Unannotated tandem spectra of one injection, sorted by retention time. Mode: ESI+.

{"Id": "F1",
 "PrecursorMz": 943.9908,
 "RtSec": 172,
 "mass": [196.859,321.213,337.059,351.011,424.462,469.029,620.088,677.988,716.381,732.934,760.802,872.036,873.212,944.000],
 "I": [0.109,0.087,0.087,0.099,0.081,0.169,0.114,0.087,0.105,0.083,0.087,0.089,0.087,1.000]}

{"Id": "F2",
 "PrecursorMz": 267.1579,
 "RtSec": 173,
 "mass": [153.138,191.173,193.185,223.146,227.048,229.068,246.193,247.091,265.270],
 "I": [0.789,0.719,0.705,0.564,0.986,0.479,0.155,1.000,0.719]}

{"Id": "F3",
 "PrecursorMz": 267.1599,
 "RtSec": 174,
 "mass": [105.041,178.980,183.101,196.999,205.193,206.976,245.027,245.049,245.072,246.046,247.240,248.243,261.100,265.145],
 "I": [0.725,1.000,0.425,0.612,0.475,0.438,0.725,0.700,0.525,0.438,0.625,0.462,0.712,0.550]}

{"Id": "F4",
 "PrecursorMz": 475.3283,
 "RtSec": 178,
 "mass": [161.014,163.064,186.944,233.079,261.095,262.110,265.138,267.095,339.207,376.977,413.038,419.157,425.028,439.147],
 "I": [0.320,0.176,0.180,1.000,0.284,0.266,0.302,0.158,0.180,0.293,0.270,0.167,0.149,0.167]}

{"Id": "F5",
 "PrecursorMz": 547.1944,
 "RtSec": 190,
 "mass": [233.076,337.106,338.108],
 "I": [0.113,1.000,0.238]}

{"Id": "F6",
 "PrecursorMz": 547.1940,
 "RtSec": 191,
 "mass": [233.077,337.105,338.109,339.115],
 "I": [0.116,1.000,0.147,0.046]}

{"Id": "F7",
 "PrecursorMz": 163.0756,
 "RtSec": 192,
 "mass": [89.059,105.036,107.085,121.101,163.073],
 "I": [0.142,0.368,0.130,0.123,1.000]}

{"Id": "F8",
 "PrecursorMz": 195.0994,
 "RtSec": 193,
 "mass": [135.119,195.100],
 "I": [0.071,1.000]}

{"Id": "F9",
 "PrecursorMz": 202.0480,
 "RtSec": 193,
 "mass": [153.161,178.993,183.100],
 "I": [0.278,1.000,0.815]}

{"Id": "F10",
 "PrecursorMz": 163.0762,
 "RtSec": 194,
 "mass": [105.034,163.075],
 "I": [0.416,1.000]}

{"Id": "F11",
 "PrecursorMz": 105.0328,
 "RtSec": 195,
 "mass": [104.049,105.034,105.074],
 "I": [0.064,1.000,0.083]}

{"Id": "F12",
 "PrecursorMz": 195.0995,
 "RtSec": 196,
 "mass": [170.867,195.097],
 "I": [0.051,1.000]}

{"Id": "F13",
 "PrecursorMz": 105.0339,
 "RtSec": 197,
 "mass": [105.034,105.063,105.405],
 "I": [1.000,0.123,0.051]}

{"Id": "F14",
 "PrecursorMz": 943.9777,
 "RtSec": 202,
 "mass": [268.035,311.053,319.229,338.088,398.007,402.998,630.225,649.120,663.312,663.364,664.383,753.010,883.494,943.991],
 "I": [0.065,0.050,0.053,0.061,0.056,0.057,0.050,0.043,0.040,0.055,0.060,0.038,0.042,1.000]}

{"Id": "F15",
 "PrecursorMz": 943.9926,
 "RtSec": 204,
 "mass": [161.020,187.950,301.214,337.119,339.239,407.125,423.129,424.468,525.072,533.236,633.310,635.284,860.195,943.988],
 "I": [0.081,0.072,0.069,0.137,0.078,0.080,0.070,0.118,0.067,0.073,0.070,0.067,0.126,1.000]}

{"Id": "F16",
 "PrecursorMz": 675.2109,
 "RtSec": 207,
 "mass": [333.063,334.066,337.104,365.135,366.132],
 "I": [0.340,0.060,0.197,1.000,0.242]}

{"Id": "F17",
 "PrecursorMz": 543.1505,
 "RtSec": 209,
 "mass": [150.063,163.084,192.191,233.083,237.204,247.094,330.953,333.062,337.051,337.102,341.936,368.789,386.988,505.236],
 "I": [0.162,0.156,0.147,0.563,0.153,0.139,0.198,1.000,0.235,0.929,0.214,0.166,0.160,0.132]}

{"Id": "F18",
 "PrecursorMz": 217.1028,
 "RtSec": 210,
 "mass": [105.002,105.034,186.048,195.057,199.079,204.062,214.996,215.025],
 "I": [0.220,1.000,0.115,0.291,0.238,0.198,0.172,0.652]}

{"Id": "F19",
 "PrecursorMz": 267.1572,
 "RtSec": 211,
 "mass": [106.021,166.947,180.997,231.105,239.071,245.038,248.232,248.258,248.739,249.145,249.193,250.167,263.082,267.156],
 "I": [0.148,0.073,0.085,0.100,0.094,0.148,0.079,0.136,0.115,0.181,0.160,0.172,0.082,1.000]}

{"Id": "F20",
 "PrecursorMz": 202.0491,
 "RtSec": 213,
 "mass": [99.044,109.065,124.092,160.967,173.087,177.968,202.045],
 "I": [0.259,0.153,0.208,0.263,0.114,0.216,1.000]}

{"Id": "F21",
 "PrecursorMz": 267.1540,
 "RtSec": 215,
 "mass": [109.095,141.098,167.085,193.114,198.949,229.062,233.171,245.043,246.167,247.092,263.077,265.251],
 "I": [0.771,0.458,0.555,0.410,0.289,0.759,0.675,1.000,0.217,0.422,0.470,0.506]}

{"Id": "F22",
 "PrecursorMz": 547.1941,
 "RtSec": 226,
 "mass": [233.078,337.037,337.104,338.107],
 "I": [0.151,0.044,1.000,0.233]}

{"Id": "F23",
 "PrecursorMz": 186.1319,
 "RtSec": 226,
 "mass": [93.039,99.073,107.093,127.096,139.111,147.074,163.116,164.035,164.117,167.073,170.053,181.125,183.113,186.132],
 "I": [0.199,0.046,0.246,0.203,0.182,0.053,1.000,0.046,0.249,0.174,0.185,0.324,0.214,0.569]}

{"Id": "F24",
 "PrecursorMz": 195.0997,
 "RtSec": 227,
 "mass": [97.064,109.103,123.102,136.043,136.051,136.084,195.099],
 "I": [0.080,0.101,0.112,0.049,0.065,0.143,1.000]}

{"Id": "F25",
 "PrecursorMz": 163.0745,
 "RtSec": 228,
 "mass": [105.033,106.036,163.078],
 "I": [0.206,0.383,1.000]}

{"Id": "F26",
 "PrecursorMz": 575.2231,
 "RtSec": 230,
 "mass": [233.082,261.111,337.098,338.105,365.134,366.139],
 "I": [0.107,0.155,0.403,0.098,1.000,0.180]}

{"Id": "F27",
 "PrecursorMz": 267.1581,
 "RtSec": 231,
 "mass": [118.076,191.097,217.043,233.146,239.136,248.090,249.231],
 "I": [0.177,0.548,0.822,1.000,0.726,0.984,0.661]}

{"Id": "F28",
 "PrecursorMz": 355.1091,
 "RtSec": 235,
 "mass": [105.027,173.080,175.150,211.077,233.086,242.087,247.089,259.121,283.014,303.179,306.080,307.082,348.173,355.114],
 "I": [0.945,0.873,0.945,1.000,0.945,0.945,0.927,0.854,0.836,0.964,0.945,0.873,0.873,0.964]}

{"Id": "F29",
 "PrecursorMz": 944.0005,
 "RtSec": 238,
 "mass": [233.077,285.188,318.167,319.191,333.168,378.948,619.210,625.223,632.991,660.054,663.343,677.943,735.270,943.998],
 "I": [0.064,0.066,0.082,0.102,0.072,0.055,0.064,0.064,0.058,0.064,0.113,0.099,0.086,1.000]}

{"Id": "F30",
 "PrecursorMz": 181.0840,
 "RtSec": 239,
 "mass": [88.926,97.969,119.019,141.055,141.953,157.979,159.941,159.968,165.070,173.050,179.066,181.082],
 "I": [0.133,0.236,0.141,0.228,0.236,0.259,0.281,0.468,0.209,0.167,0.323,1.000]}

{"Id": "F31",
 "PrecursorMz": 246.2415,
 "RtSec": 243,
 "mass": [111.038,124.088,164.156,189.095,189.121,213.152,228.204,228.241],
 "I": [0.662,0.770,0.622,0.703,0.919,0.243,1.000,0.824]}

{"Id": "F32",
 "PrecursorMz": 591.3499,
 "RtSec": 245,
 "mass": [233.133,278.190,279.192],
 "I": [0.117,1.000,0.197]}

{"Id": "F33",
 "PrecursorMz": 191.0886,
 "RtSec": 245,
 "mass": [109.108,189.077,191.087],
 "I": [0.142,0.131,1.000]}

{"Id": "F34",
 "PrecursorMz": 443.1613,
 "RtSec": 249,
 "mass": [130.123,231.098,233.016,233.072,234.088,247.086,259.030,261.102,287.023,288.037,290.048,441.164,441.188],
 "I": [0.063,0.092,0.078,1.000,0.235,0.102,0.053,0.072,0.047,0.050,0.071,0.067,0.078]}

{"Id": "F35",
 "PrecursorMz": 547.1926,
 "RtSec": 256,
 "mass": [233.077,337.102,338.106,339.109],
 "I": [0.227,1.000,0.172,0.046]}

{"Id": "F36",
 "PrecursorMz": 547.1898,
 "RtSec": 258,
 "mass": [233.084,337.104,338.109],
 "I": [0.138,1.000,0.264]}

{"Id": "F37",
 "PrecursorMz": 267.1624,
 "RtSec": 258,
 "mass": [95.079,187.137,207.206,217.062,245.052,246.041,250.064,261.132,263.063,267.158],
 "I": [0.242,0.149,0.190,0.145,0.291,0.183,0.152,0.170,0.135,1.000]}

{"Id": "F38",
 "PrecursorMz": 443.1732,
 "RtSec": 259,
 "mass": [232.944,233.074,234.079,235.046,303.041,335.143,353.073,356.087,366.145],
 "I": [0.054,1.000,0.211,0.101,0.112,0.049,0.076,0.157,0.139]}

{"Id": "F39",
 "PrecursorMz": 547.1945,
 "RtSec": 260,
 "mass": [233.072,337.104,338.106],
 "I": [0.161,1.000,0.189]}

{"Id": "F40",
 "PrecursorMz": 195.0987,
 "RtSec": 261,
 "mass": [109.070,109.087,135.046,138.101,190.997,195.102],
 "I": [0.120,0.120,0.081,0.091,0.068,1.000]}

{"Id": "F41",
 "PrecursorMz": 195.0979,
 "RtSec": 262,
 "mass": [131.086,136.943,142.967,166.145,176.102,195.096],
 "I": [0.130,0.109,0.122,0.177,0.075,1.000]}

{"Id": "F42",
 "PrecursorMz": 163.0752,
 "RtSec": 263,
 "mass": [101.088,105.001,105.030,106.039,163.073],
 "I": [0.062,0.086,0.228,0.032,1.000]}

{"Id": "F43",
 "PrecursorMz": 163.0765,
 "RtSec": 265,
 "mass": [105.034],
 "I": [1.000]}

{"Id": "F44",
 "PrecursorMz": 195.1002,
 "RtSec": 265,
 "mass": [80.948,91.059,98.057,195.098],
 "I": [0.096,0.119,0.103,1.000]}

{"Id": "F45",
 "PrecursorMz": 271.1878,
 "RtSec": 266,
 "mass": [96.086,105.025,139.040,178.986,183.060,198.013,222.120,225.193,229.060,229.227,245.064,253.022,253.216,271.186],
 "I": [0.112,0.102,0.099,0.102,0.059,0.161,0.110,0.102,0.101,0.211,0.125,0.091,0.076,1.000]}

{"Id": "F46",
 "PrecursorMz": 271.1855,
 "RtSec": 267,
 "mass": [103.059,105.035,212.203,229.191,234.200,237.184,257.139,265.074,271.187],
 "I": [0.249,0.175,0.154,0.165,0.158,0.175,0.200,0.084,1.000]}

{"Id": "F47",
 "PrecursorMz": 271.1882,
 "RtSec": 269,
 "mass": [155.826,160.923,186.003,200.862,224.227,247.102,248.062,251.081,251.187,254.245,257.120,259.090,268.035,271.187],
 "I": [0.048,0.117,0.095,0.082,0.212,0.225,0.199,0.165,0.242,0.255,0.143,0.264,0.165,1.000]}

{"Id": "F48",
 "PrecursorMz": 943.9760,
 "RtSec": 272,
 "mass": [234.085,337.108,345.232,352.117,353.226,380.227,480.434,507.049,595.244,663.348,679.149,687.117,819.190,925.272],
 "I": [0.638,1.000,0.362,0.480,0.519,0.299,0.409,0.409,0.362,0.378,0.394,0.417,0.401,0.307]}

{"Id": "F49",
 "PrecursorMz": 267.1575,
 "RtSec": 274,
 "mass": [99.120,156.992,178.160,227.038,229.062,231.052,243.030,243.074,245.029,251.202,267.156],
 "I": [0.288,0.275,0.288,0.191,0.047,0.165,0.212,0.169,0.178,0.208,1.000]}

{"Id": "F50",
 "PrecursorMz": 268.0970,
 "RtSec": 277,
 "mass": [121.098,127.153,131.084,155.045,177.169,183.075,184.122,185.042,196.117,201.034,212.103,224.147,263.058,268.099],
 "I": [0.062,0.068,0.059,0.074,0.059,0.062,0.133,0.090,0.058,0.062,0.178,0.082,0.112,1.000]}

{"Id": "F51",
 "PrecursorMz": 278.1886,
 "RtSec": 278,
 "mass": [91.060,106.067,117.071,166.042,179.082,186.996,191.081,193.060,205.101,218.106,233.128,234.138,275.077,278.186],
 "I": [0.268,0.108,0.252,0.110,0.167,0.119,0.122,0.112,0.333,0.128,0.172,0.161,0.131,1.000]}

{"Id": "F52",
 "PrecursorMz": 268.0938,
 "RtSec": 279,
 "mass": [88.951,184.099,197.121,203.102,212.101,217.073,231.098,246.031,251.204,259.101,264.039,268.097],
 "I": [0.155,0.093,0.147,0.119,0.041,0.140,0.152,0.090,0.158,0.134,0.111,1.000]}

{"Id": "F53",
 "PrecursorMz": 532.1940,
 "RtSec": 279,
 "mass": [204.981,233.080,234.081,267.101,285.021,321.987,322.106,323.100,337.098,338.129,340.081,365.132,388.977,473.010],
 "I": [0.078,0.063,0.066,0.087,0.064,0.100,1.000,0.204,0.106,0.057,0.061,0.067,0.070,0.101]}

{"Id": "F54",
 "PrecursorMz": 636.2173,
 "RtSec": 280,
 "mass": [149.067,322.026,322.052,322.103,323.105,337.104,338.107,339.222,365.079,429.113],
 "I": [0.043,0.041,0.120,1.000,0.212,0.085,0.050,0.083,0.043,0.041]}

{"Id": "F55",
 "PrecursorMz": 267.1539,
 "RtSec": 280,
 "mass": [97.096,127.102,155.077,169.049,198.001,209.128,233.137,236.938,248.252,263.084],
 "I": [1.000,0.833,0.879,0.879,0.818,0.849,0.925,0.621,0.637,0.576]}

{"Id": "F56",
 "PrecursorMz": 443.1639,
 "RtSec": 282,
 "mass": [104.069,160.988,217.076,219.067,233.078,234.062,234.087,235.108,250.987,273.060,289.036,385.166,413.122,419.215],
 "I": [0.080,0.080,0.101,0.076,1.000,0.105,0.097,0.081,0.049,0.079,0.063,0.080,0.070,0.067]}

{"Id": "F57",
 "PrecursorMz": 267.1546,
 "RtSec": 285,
 "mass": [155.150,248.232,250.171,251.198,262.044],
 "I": [0.351,0.730,0.446,1.000,0.419]}

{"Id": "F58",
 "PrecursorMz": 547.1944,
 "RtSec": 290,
 "mass": [233.078,337.103,338.106],
 "I": [0.125,1.000,0.164]}

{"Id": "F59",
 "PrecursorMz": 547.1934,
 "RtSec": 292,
 "mass": [233.079,337.103,338.109],
 "I": [0.181,1.000,0.181]}

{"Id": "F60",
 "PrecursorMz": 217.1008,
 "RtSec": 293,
 "mass": [105.033,106.036,160.989,165.096,181.118,186.049,197.001,199.144,214.953,215.020,217.101],
 "I": [0.659,0.188,0.122,0.115,0.192,0.223,0.132,0.139,0.105,0.181,1.000]}

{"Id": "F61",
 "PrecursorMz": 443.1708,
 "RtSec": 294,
 "mass": [149.055,155.988,185.053,233.025,233.080,234.084,251.938,315.062,365.114,389.088,426.256,438.768],
 "I": [0.094,0.141,0.104,0.120,1.000,0.212,0.063,0.104,0.170,0.097,0.130,0.170]}

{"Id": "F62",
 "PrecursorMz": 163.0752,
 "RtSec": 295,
 "mass": [105.033,163.075],
 "I": [0.410,1.000]}

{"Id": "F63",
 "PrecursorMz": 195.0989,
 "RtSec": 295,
 "mass": [80.947,154.972,172.983,195.101],
 "I": [0.099,0.101,0.089,1.000]}

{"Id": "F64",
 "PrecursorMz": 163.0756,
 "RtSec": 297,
 "mass": [105.033,163.074],
 "I": [0.225,1.000]}

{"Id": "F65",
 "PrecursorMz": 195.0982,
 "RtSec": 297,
 "mass": [89.049,128.984,133.086,149.137,195.098],
 "I": [0.142,0.050,0.142,0.155,1.000]}

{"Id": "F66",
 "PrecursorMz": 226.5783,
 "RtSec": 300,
 "mass": [105.033,113.965,149.055,182.977,184.117,186.959,190.131,191.147,209.151,214.045],
 "I": [0.239,0.522,0.283,0.427,0.261,0.225,0.398,0.304,1.000,0.529]}

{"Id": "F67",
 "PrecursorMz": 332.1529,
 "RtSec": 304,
 "mass": [105.037,106.039,149.029,149.061,150.066,184.115,212.092,268.095,274.069,286.100,287.146,294.094,315.119,316.095],
 "I": [0.244,0.177,0.158,1.000,0.145,0.093,0.153,0.363,0.109,0.122,0.099,0.205,0.195,0.133]}

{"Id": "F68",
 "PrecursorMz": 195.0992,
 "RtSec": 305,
 "mass": [158.059,173.000,195.098],
 "I": [0.160,0.152,1.000]}

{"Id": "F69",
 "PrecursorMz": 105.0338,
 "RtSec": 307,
 "mass": [104.980,105.012,105.036,105.265],
 "I": [0.174,0.177,1.000,0.035]}

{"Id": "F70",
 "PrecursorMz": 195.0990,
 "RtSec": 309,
 "mass": [105.036,107.087,121.096,190.974,195.098],
 "I": [0.184,0.290,0.377,0.126,1.000]}

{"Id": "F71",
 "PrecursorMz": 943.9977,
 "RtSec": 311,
 "mass": [239.153,337.078,338.115,421.047,445.070,461.050,487.005,631.326,663.327,757.379,777.070,785.435,941.269,943.986],
 "I": [0.141,0.125,0.180,0.136,0.097,0.097,0.136,0.097,0.130,0.097,0.105,0.141,0.097,1.000]}

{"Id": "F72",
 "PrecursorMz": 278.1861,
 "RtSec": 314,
 "mass": [190.072,191.078,193.110,218.092,233.138,235.164,273.031,278.190],
 "I": [0.133,0.120,0.091,0.147,0.096,0.104,0.049,1.000]}

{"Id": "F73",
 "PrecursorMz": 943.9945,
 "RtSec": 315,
 "mass": [187.096,203.044,267.103,337.105,337.182,339.227,345.212,350.958,400.163,463.087,669.307,676.967,734.997,943.996],
 "I": [0.144,0.118,0.124,0.158,0.115,0.135,0.155,0.147,0.115,0.101,0.098,0.121,0.098,1.000]}

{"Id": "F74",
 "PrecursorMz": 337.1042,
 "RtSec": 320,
 "mass": [336.122,336.978,337.020,337.104],
 "I": [0.104,0.010,0.033,1.000]}

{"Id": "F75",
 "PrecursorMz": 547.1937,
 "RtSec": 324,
 "mass": [233.076,336.124,337.105,338.110],
 "I": [0.132,0.058,1.000,0.176]}

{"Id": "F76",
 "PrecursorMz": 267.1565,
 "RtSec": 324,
 "mass": [141.119,195.106,221.179,228.129,243.070,245.020,249.151,263.083,265.145],
 "I": [0.868,0.721,1.000,0.485,0.956,0.427,0.441,0.750,0.559]}

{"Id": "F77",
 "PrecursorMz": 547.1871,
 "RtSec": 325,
 "mass": [233.082,337.106,338.109],
 "I": [0.176,1.000,0.270]}

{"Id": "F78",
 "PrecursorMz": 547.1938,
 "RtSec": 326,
 "mass": [233.083,337.104,338.110],
 "I": [0.124,1.000,0.170]}

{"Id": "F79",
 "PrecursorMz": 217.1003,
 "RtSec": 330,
 "mass": [105.018,105.038,106.037,151.939,160.986,190.087,195.033,214.986,215.058],
 "I": [0.814,0.919,0.384,0.617,1.000,0.558,0.791,0.721,0.151]}

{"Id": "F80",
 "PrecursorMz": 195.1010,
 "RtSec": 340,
 "mass": [194.113,195.070,195.097,195.145],
 "I": [0.188,0.202,1.000,0.067]}

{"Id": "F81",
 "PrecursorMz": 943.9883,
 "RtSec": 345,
 "mass": [97.051,201.120,255.144,285.087,288.178,337.102,344.846,359.996,377.057,479.048,601.293,638.267,663.354,911.808],
 "I": [0.723,0.769,0.600,0.600,0.600,0.523,0.754,1.000,0.661,0.708,0.615,0.708,0.677,0.646]}

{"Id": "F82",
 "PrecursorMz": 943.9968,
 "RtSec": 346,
 "mass": [157.091,167.111,177.104,223.112,265.140,283.169,309.012,335.187,338.114,366.310,382.246,429.163,445.234,531.581],
 "I": [0.600,0.640,1.000,0.693,0.520,0.920,0.600,0.813,0.907,0.693,0.507,0.507,0.800,0.667]}

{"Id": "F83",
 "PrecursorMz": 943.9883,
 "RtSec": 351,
 "mass": [268.145,314.956,325.205,338.117,377.075,379.253,381.041,382.971,591.222,721.088,801.049,887.149,913.225,943.985],
 "I": [0.057,0.075,0.131,0.065,0.073,0.073,0.100,0.071,0.065,0.084,0.069,0.084,0.084,1.000]}

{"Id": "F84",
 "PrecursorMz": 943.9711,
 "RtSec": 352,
 "mass": [154.080,215.113,227.150,241.214,350.908,355.291,419.972,445.984,493.286,617.065,631.141,633.178,681.205,943.958],
 "I": [0.264,0.217,0.178,0.151,0.186,0.151,0.174,0.174,0.151,0.171,0.174,0.159,0.167,1.000]}

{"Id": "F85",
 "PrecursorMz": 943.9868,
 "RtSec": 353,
 "mass": [203.045,356.953,360.972,392.816,399.928,423.172,435.079,437.173,490.090,589.286,633.119,665.118,879.021,907.052],
 "I": [0.765,1.000,0.735,0.588,0.955,0.573,0.588,0.661,0.955,0.544,0.559,0.544,0.691,0.794]}

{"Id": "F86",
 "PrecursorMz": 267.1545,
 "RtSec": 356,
 "mass": [115.067,127.064,155.103,168.993,251.170],
 "I": [1.000,0.737,0.948,0.408,0.671]}

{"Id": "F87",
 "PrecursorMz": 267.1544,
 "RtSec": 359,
 "mass": [88.949,129.051,167.024,167.149,193.083,203.090,209.119,221.059,250.226,267.156],
 "I": [0.184,0.109,0.105,0.093,0.102,0.080,0.041,0.107,0.070,1.000]}

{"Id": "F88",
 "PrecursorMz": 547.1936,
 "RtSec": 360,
 "mass": [233.079,337.034,337.104,338.108,373.018],
 "I": [0.187,0.068,1.000,0.283,0.042]}

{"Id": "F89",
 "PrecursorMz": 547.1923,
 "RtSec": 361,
 "mass": [233.074,337.103,338.108],
 "I": [0.109,1.000,0.203]}

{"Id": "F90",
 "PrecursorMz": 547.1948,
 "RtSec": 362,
 "mass": [217.066,233.079,337.011,337.104,338.101],
 "I": [0.040,0.117,0.048,1.000,0.217]}

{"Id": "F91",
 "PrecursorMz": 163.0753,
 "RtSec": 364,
 "mass": [105.034,106.027,156.958,163.078],
 "I": [0.153,0.114,0.047,1.000]}

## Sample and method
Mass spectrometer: maXis
Study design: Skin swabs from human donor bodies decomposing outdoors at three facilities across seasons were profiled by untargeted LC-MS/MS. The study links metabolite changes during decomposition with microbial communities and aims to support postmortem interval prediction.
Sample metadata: run type: pooled QC; method: reverse phase C18, positive ESI, maXis II
Title: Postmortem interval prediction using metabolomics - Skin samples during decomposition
